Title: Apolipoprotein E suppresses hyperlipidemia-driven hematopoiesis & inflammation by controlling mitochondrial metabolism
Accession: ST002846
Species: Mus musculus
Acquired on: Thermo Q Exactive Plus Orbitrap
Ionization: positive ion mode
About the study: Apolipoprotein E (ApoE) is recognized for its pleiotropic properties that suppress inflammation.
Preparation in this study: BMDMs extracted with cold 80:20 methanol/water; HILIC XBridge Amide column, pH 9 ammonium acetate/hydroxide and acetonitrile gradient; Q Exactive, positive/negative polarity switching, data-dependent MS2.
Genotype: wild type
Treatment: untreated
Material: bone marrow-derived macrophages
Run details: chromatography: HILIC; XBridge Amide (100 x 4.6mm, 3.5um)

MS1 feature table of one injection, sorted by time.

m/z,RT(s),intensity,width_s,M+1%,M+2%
186.1963,6,4.0e5,12,-,-
75.0935,6,1.5e5,8,-,-
142.1227,6,5.1e4,29,-,-
145.1699,7,1.3e6,12,9,-
113.1073,7,9.5e5,19,5,-
210.1963,7,8.1e5,17,13,-
185.1647,7,6.8e5,11,-,-
159.1491,7,6.7e5,19,-,-
100.1120,7,6.7e5,11,-,-
183.1622,7,5.7e5,7,-,-
118.1226,7,4.1e5,12,-,-
210.1811,7,3.7e5,7,-,-
116.1070,7,3.5e5,33,-,-
144.1382,7,3.2e5,15,-,-
182.1651,7,3.1e5,29,-,-
173.2011,7,3.1e5,8,-,-
143.1542,7,3.0e5,15,10,-
212.2119,7,2.4e5,17,-,-
366.1936,7,2.4e5,7,-,-
185.1593,7,1.6e5,7,-,-
169.1698,7,1.6e5,11,-,-
171.1855,7,1.5e5,11,-,-
288.1914,7,1.1e5,11,-,-
240.8661,7,1.1e5,11,-,-
195.1451,7,1.0e5,7,-,-
87.0916,7,1.0e5,15,-,-
225.0293,7,9.3e4,24,-,-
125.1073,7,8.4e4,19,-,-
183.1491,7,8.0e4,29,-,-
171.1126,7,8.0e4,8,-,-
124.1120,7,7.4e4,16,-,-
284.2065,7,7.2e4,17,-,-
208.9181,7,7.1e4,12,-,-
238.2276,9,1.7e6,12,13,-
101.0709,9,1.1e6,7,-,-
115.1230,9,5.9e5,16,-,-
153.0901,9,2.2e5,19,-,-
338.1626,9,1.6e5,15,-,-
117.1134,9,1.3e5,27,-,-
224.8921,9,1.3e5,11,-,-
155.0871,9,7.1e4,17,-,-
209.0520,9,6.8e4,15,-,-
197.2011,9,6.6e4,11,-,-
298.8245,9,4.8e4,17,-,-
274.1059,11,6.5e4,45,-,-
262.2012,11,5.4e4,169,-,-
98.0964,11,4.7e4,19,-,-
84.0573,13,1.1e5,17,-,-
102.0743,15,5.1e4,168,-,-
157.1335,16,3.0e5,34,-,-
97.0760,16,1.6e5,173,-,-
82.0418,28,6.0e4,173,-,-
101.0710,30,1.2e6,28,-,-
84.0573,30,1.2e5,21,-,-
61.0399,32,5.2e4,171,-,-
90.0550,37,1.2e6,28,-,-
96.0637,39,1.1e5,175,-,-
118.0863,56,1.2e6,177,-,-
90.0550,56,1.2e6,42,-,-
84.0574,56,1.2e5,21,-,-
136.9402,63,1.4e6,69,-,-
101.0710,63,1.2e6,80,-,-
186.0580,63,3.0e5,168,-,-
106.0863,63,5.1e4,165,-,-
229.1409,65,5.6e4,151,-,-
122.0812,75,9.5e5,30,-,-
81.0470,82,5.0e4,22,-,-
136.9402,94,1.4e6,17,-,-
120.9662,94,1.3e6,68,-,-
108.0682,98,2.9e5,181,-,-
69.0448,98,1.1e5,171,-,-
425.1358,98,4.8e4,158,-,-
90.0550,108,1.2e6,38,-,-
84.0574,108,1.1e5,66,-,-
288.0872,108,4.9e4,135,-,-
136.9402,115,1.4e6,21,-,-
346.3312,115,2.4e5,40,-,-
112.8957,124,7.3e5,161,-,-
228.8129,124,4.8e4,87,-,-
274.2739,126,1.1e5,14,-,-
266.1054,126,7.9e4,173,-,-
246.7841,126,5.4e4,137,-,-
374.3624,127,5.6e4,40,-,-
245.1149,129,5.5e4,159,-,-
79.9912,131,7.7e4,7,-,-
170.8542,134,6.0e4,149,-,-
244.7869,134,5.1e4,116,-,-
246.2427,134,5.1e4,7,-,-
84.0637,136,7.5e5,131,-,-
351.1578,136,2.2e5,92,-,-
114.8927,136,2.2e5,161,-,-
210.0526,136,1.6e5,87,-,-
189.0577,136,5.5e4,42,-,-
330.3364,136,5.2e4,40,-,-
331.0606,138,1.9e5,21,-,-
310.1314,138,1.4e5,38,-,-
267.0061,138,1.4e5,69,-,-
194.0787,138,9.8e4,92,-,-
282.9800,138,8.2e4,43,-,-
315.0867,138,8.1e4,21,-,-
294.0736,138,4.9e4,59,-,-
230.2478,141,1.2e5,7,-,-
274.2376,141,6.8e4,7,-,-
251.0321,141,5.6e4,59,-,-
120.9663,143,1.6e6,52,2,6
199.0012,143,1.0e6,119,5,-
281.0897,143,5.4e5,57,11,6
146.0188,143,5.0e5,164,-,-
202.9692,143,4.9e5,114,4,7
218.9432,143,4.6e5,116,4,13
186.9953,143,2.8e5,116,-,-
170.1287,143,1.9e5,166,-,-
262.9781,143,1.8e5,24,15,26
278.9552,143,1.8e5,28,-,-
409.1833,143,1.6e5,7,-,-
365.1567,143,1.5e5,9,-,-
265.1159,143,1.5e5,50,-,-
301.1868,143,1.1e5,69,-,-
344.2274,143,1.1e5,9,-,-
234.9170,143,1.1e5,161,-,-
453.2092,143,9.2e4,7,-,-
349.1830,143,9.1e4,10,-,-
388.2538,143,9.0e4,9,-,-
240.0655,143,8.6e4,28,-,-
364.1419,143,8.4e4,123,-,-
402.0975,143,8.3e4,67,-,-
422.1951,143,8.1e4,61,-,-
432.2798,143,7.8e4,7,-,-
393.2092,143,7.6e4,7,-,-
241.1182,143,7.2e4,12,-,-
497.2359,143,7.0e4,7,-,-
260.1604,143,6.4e4,85,-,-
344.9818,143,6.3e4,26,-,-
290.1053,143,6.0e4,118,-,-
476.3063,143,5.9e4,9,-,-
133.0760,143,5.6e4,33,-,-
238.0475,143,5.5e4,9,-,-
346.1312,143,4.9e4,55,-,-
260.2221,143,4.7e4,9,-,-
222.0550,144,1.2e6,38,-,-
104.9923,144,1.2e6,50,2,-
222.0050,144,6.3e5,28,8,-
246.2063,144,2.6e5,40,-,-
305.1569,144,1.7e5,14,13,-
129.1386,144,1.4e5,21,-,-
247.0039,144,1.3e5,31,-,-
321.1306,144,1.2e5,14,27,-
196.9523,144,1.0e5,28,-,-
300.2016,144,9.4e4,16,-,-
83.0576,144,8.9e4,21,-,-
185.0213,144,8.1e4,31,-,-
198.0105,144,8.0e4,158,-,-
360.9574,144,7.7e4,21,-,-
284.9720,144,7.3e4,64,-,-
323.0397,144,6.3e4,22,-,-
307.0623,146,5.0e4,21,-,-
296.9278,146,4.9e4,50,-,-
206.0774,148,8.2e5,72,-,-
81.9879,148,4.4e5,173,-,-
261.1309,148,2.7e5,19,11,-
200.0229,148,2.3e5,26,-,-
224.0880,148,1.9e5,62,-,-
277.1047,148,1.7e5,19,17,-
225.0720,148,1.7e5,31,-,-
158.1651,148,9.9e4,116,-,-
300.9461,148,8.7e4,34,-,-
239.9775,148,8.1e4,57,-,-
180.9783,148,7.5e4,24,-,-
153.0633,148,5.6e4,140,-,-
239.1489,148,5.0e4,24,-,-
101.0710,150,1.0e6,33,-,-
217.1046,150,3.2e5,22,8,-
241.0495,150,2.9e5,33,14,-
206.0274,150,2.4e5,28,-,-
138.9383,150,2.4e5,164,-,-
243.1339,150,1.5e5,175,17,-
233.0785,150,1.2e5,22,-,-
294.9291,150,9.4e4,33,-,-
256.1754,150,7.8e4,22,-,-
392.2458,150,5.6e4,171,-,-
195.1227,153,9.9e4,29,-,-
294.1729,153,5.9e4,116,-,-
136.9402,155,1.6e6,16,-,-
122.0812,155,1.1e6,135,4,-
101.0710,155,1.0e6,19,-,-
200.9966,155,3.4e5,121,-,-
248.1698,155,1.2e5,168,-,-
130.1590,155,7.2e4,170,-,-
202.9941,155,5.5e4,73,-,-
224.0947,155,5.0e4,147,-,-
90.0550,157,1.2e6,110,-,-
170.0811,158,7.9e4,166,-,-
304.0611,160,6.1e4,147,-,-
308.1158,160,4.7e4,171,-,-
83.0632,162,8.5e4,14,-,-
513.2531,167,5.2e4,7,-,-
492.3238,169,9.7e5,10,30,4
475.2967,169,1.4e5,10,-,-
655.3141,169,9.5e4,7,-,-
658.3261,169,7.0e4,7,-,-
891.2760,170,1.4e5,7,88,60
240.0277,170,6.9e4,66,-,-
487.2362,170,5.5e4,7,-,-
484.2941,170,5.2e4,7,-,-
81.0473,170,5.0e4,29,-,-
721.5059,172,5.9e5,8,53,-
672.3423,172,5.0e5,13,34,-
797.1602,172,3.1e5,7,68,59
871.1787,172,2.0e5,8,76,78
84.0574,172,1.2e5,31,-,-
817.2579,172,1.0e5,7,-,-
161.9928,172,8.1e4,10,-,-
693.2709,172,6.1e4,7,-,-
680.4790,174,1.4e6,8,42,10
850.2494,174,1.0e6,8,74,69
869.3706,174,9.2e5,7,60,14
649.1238,174,4.2e5,8,48,38
885.3667,174,3.5e5,7,-,-
723.1420,174,3.2e5,8,65,60
458.3144,174,2.0e5,7,-,-
684.2018,174,1.8e5,7,-,-
685.2023,174,1.4e5,7,-,-
758.2198,174,1.2e5,8,-,-
664.4562,174,1.1e5,7,-,-
701.4077,174,1.0e5,7,-,-
707.1673,174,8.8e4,7,-,-
131.0816,174,8.3e4,14,-,-
350.1113,174,6.6e4,8,-,-
832.2395,174,6.6e4,7,-,-
637.3035,175,1.3e6,7,35,6
675.2600,175,9.1e5,8,37,-
72.7026,175,7.5e5,7,-,-
610.1837,175,5.9e5,8,60,33
429.2402,175,4.2e5,7,-,-
72.7015,175,3.8e5,5,-,-
575.1053,175,3.7e5,7,-,-
478.3532,175,3.4e5,7,-,-
406.2338,175,2.9e5,7,-,-
659.2871,175,2.8e5,8,-,-
851.5194,175,2.5e5,7,-,-
849.5038,175,2.3e5,7,-,-
686.3569,175,2.1e5,7,-,-
867.5132,175,2.0e5,7,-,-
518.3691,175,2.0e5,7,-,-
444.2986,175,1.9e5,7,-,-
502.3412,175,1.8e5,7,-,-
547.4588,175,1.7e5,7,-,-
881.4706,175,1.4e5,7,-,-
447.3470,175,9.8e4,7,-,-
840.5714,177,1.2e6,12,50,26
450.3215,177,9.8e5,8,28,-
836.5411,177,8.5e5,8,49,-
385.2735,177,6.6e5,23,23,-
480.1574,177,6.2e5,8,37,-
387.2901,177,3.6e5,8,-,-
388.3423,177,2.9e5,8,-,-
371.1013,177,2.6e5,8,-,-
458.3840,177,2.3e5,7,-,-
471.2509,177,2.2e5,7,-,-
413.2661,177,1.9e5,8,-,-
460.4004,177,1.9e5,7,-,-
420.3322,179,1.6e6,8,19,-
356.3158,179,1.2e6,8,-,-
443.2197,179,1.0e6,8,28,-
377.2324,179,8.0e5,8,-,-
415.1881,179,7.7e5,7,-,-
389.2687,179,7.2e5,7,-,-
452.3375,179,6.9e5,8,-,-
814.5571,179,6.7e5,12,41,-
423.2509,179,6.4e5,7,-,-
684.5603,179,6.3e5,10,-,-
640.5350,179,5.2e5,8,-,-
390.2388,179,4.4e5,7,-,-
596.5095,179,4.2e5,8,-,-
772.6121,179,4.1e5,12,-,-
427.2454,179,4.1e5,7,-,-
425.2666,179,3.9e5,7,-,-
812.5426,179,3.9e5,7,-,-
670.3269,179,3.5e5,7,-,-
407.2549,179,3.3e5,7,-,-
441.2613,179,3.1e5,7,-,-
371.3155,179,3.1e5,8,-,-
361.2736,179,2.9e5,8,-,-
463.1306,179,2.8e5,7,-,-
417.3012,179,2.8e5,7,-,-
463.3174,179,2.7e5,7,-,-
141.1275,179,2.6e5,12,-,-
786.6273,179,2.5e5,7,-,-
430.3527,179,2.0e5,7,-,-
414.3581,179,1.4e5,7,-,-
404.3370,180,1.6e6,10,26,-
407.2787,180,1.5e6,10,-,-
387.1571,180,1.3e6,8,-,-
358.2951,180,1.2e6,12,-,-
387.3107,180,1.0e6,8,-,-
342.3002,180,9.6e5,8,-,-
386.3265,180,8.1e5,10,-,-
626.5193,180,7.1e5,10,-,-
436.2696,180,6.3e5,8,-,-
582.4937,180,6.0e5,8,-,-
371.1831,180,5.9e5,8,-,-
728.5865,180,4.8e5,8,-,-
374.2902,180,4.7e5,13,-,-
155.1431,180,4.4e5,12,-,-
538.4679,180,4.0e5,7,-,-
429.2613,180,3.6e5,8,-,-
399.2150,180,3.4e5,10,-,-
190.0500,180,3.2e5,12,-,-
409.2932,180,2.7e5,8,-,-
612.5033,182,1.2e6,10,-,-
149.0233,182,1.1e6,12,-,-
568.4777,182,1.1e6,10,27,-
355.3682,182,1.1e6,8,-,-
297.2425,182,1.1e6,13,-,-
656.5300,182,1.1e6,8,34,-
360.1807,182,1.1e6,8,-,-
379.2482,182,1.1e6,8,-,-
814.5183,182,8.9e5,7,-,-
299.1619,182,8.6e5,8,-,-
670.5459,182,8.3e5,8,-,-
328.2845,182,8.1e5,8,-,-
700.5555,182,8.0e5,10,-,-
524.4524,182,7.8e5,10,32,-
209.1537,182,7.8e5,17,-,-
344.2794,182,7.6e5,10,-,-
366.3731,182,7.1e5,7,-,-
673.6589,182,7.0e5,7,-,-
744.5817,182,7.0e5,10,-,-
325.2738,182,6.7e5,7,-,-
480.4257,182,6.5e5,8,-,-
396.2749,182,6.2e5,10,-,-
343.1540,182,6.0e5,7,-,-
334.3109,182,6.0e5,7,-,-
714.5708,182,5.9e5,8,-,-
389.1727,182,5.9e5,8,-,-
758.5965,182,5.8e5,8,-,-
169.1588,182,5.6e5,12,-,-
416.3008,182,5.5e5,8,-,-
677.4581,182,4.7e5,7,-,-
113.0961,182,4.7e5,13,-,-
436.3997,182,4.6e5,7,-,-
703.7061,182,4.6e5,7,-,-
343.2841,182,4.4e5,8,-,-
163.0754,182,4.4e5,7,-,-
589.4075,182,4.4e5,8,-,-
358.3315,182,4.3e5,7,-,-
430.2431,182,4.3e5,7,-,-
408.2375,182,4.3e5,7,-,-
721.4839,182,4.1e5,7,-,-
360.3110,182,4.0e5,8,-,-
311.2577,182,3.9e5,8,-,-
816.6381,182,3.7e5,7,-,-
183.1380,182,3.6e5,12,-,-
341.3051,182,3.3e5,8,-,-
466.3162,182,3.1e5,7,-,-
779.5255,182,2.7e5,7,-,-
388.3048,182,2.7e5,10,-,-
425.2870,182,2.5e5,10,-,-
552.4839,182,2.4e5,8,-,-
354.3366,184,1.7e6,8,-,-
115.0755,184,1.3e6,8,-,-
510.4365,184,1.3e6,8,32,-
466.4100,184,1.2e6,8,-,-
554.4621,184,1.1e6,12,29,-
430.2566,184,1.1e6,8,-,-
418.3160,184,1.1e6,10,25,-
283.2268,184,1.1e6,12,-,-
438.2847,184,9.6e5,10,-,-
422.3841,184,9.3e5,8,-,-
267.1720,184,8.5e5,7,-,-
307.1670,184,7.8e5,7,-,-
451.1859,184,6.8e5,8,-,-
378.3579,184,6.7e5,7,-,-
333.2060,184,6.4e5,8,-,-
686.5396,184,6.0e5,10,-,-
429.2974,184,5.9e5,8,-,-
435.2113,184,5.6e5,7,-,-
355.2240,184,5.3e5,8,-,-
802.6229,184,4.9e5,7,-,-
788.6066,184,4.8e5,7,-,-
291.1932,184,4.6e5,7,-,-
633.4322,184,4.4e5,8,-,-
471.3656,184,4.3e5,8,-,-
373.1990,184,4.3e5,8,-,-
487.3396,184,3.6e5,7,-,-
360.2740,184,3.2e5,10,-,-
169.1223,184,2.8e5,7,-,-
328.2481,185,1.3e6,10,-,-
371.2559,185,1.3e6,8,-,-
457.3497,185,1.2e6,7,-,-
473.3240,185,1.1e6,7,-,-
598.4887,185,1.1e6,12,29,-
269.0997,185,9.4e5,8,-,-
401.3409,185,9.1e5,7,-,-
370.2951,185,9.0e5,8,-,-
423.2736,185,7.5e5,10,-,-
410.2536,185,7.2e5,8,-,-
293.1514,185,6.8e5,7,-,-
619.4170,185,6.3e5,8,-,-
575.3915,185,6.3e5,8,-,-
